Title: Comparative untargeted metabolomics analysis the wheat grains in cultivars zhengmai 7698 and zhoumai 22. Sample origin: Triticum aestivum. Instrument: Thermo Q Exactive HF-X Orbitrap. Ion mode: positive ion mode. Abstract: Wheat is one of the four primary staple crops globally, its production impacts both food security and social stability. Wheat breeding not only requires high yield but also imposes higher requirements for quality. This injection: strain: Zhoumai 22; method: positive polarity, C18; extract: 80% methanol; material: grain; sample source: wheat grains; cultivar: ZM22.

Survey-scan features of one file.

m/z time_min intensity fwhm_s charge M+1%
266.2478 9.92 4.3e6 6 - -
304.3625 9.93 2.4e7 5 - -
434.2194 9.93 1.5e7 11 - -
467.2769 9.93 1.1e7 4 - -
597.2383 9.93 8.7e6 4 - -
283.3058 9.93 7.1e6 4 - -
303.9843 9.93 6.6e6 5 - -
338.2364 9.93 5.5e6 2 - -
221.6312 9.93 5.5e6 2 - -
305.1684 9.93 4.7e6 4 - -
281.2670 9.93 3.8e6 14 - -
648.5065 9.94 1.4e7 10 - -
282.2243 9.94 1.0e7 3 - -
128.1071 9.94 2.5e7 2 - -
331.2609 9.94 1.2e7 5 - -
524.2729 9.94 4.7e6 7 - -
589.4287 9.94 4.2e6 6 - -
304.1696 9.95 1.5e7 6 - -
304.3350 9.95 1.2e7 8 - -
282.3456 9.95 1.1e7 3 - -
304.5859 9.95 7.0e6 6 - -
282.5698 9.95 6.3e6 5 - -
502.2901 9.95 8.8e6 7 - -
668.4540 9.95 6.5e6 2 - -
378.2974 9.95 6.2e6 5 - -
305.3609 9.95 4.8e6 5 - -
522.3761 9.96 3.9e6 4 - -
606.4829 9.97 1.9e7 6 1 47
283.2971 9.97 1.1e7 3 - -
501.3761 9.97 5.4e6 7 - -
881.7386 9.98 1.2e7 4 1 54
584.4893 9.98 1.0e7 4 - -
413.3239 9.98 6.1e6 25 - -
579.3866 9.98 6.0e6 6 - -
521.3444 9.98 4.0e6 6 - -
304.3161 9.99 1.6e7 4 - -
304.2111 9.99 1.5e7 6 - -
282.2347 9.99 1.2e7 4 - -
325.1884 9.99 9.1e6 6 - -
457.3498 9.99 7.4e6 12 - -
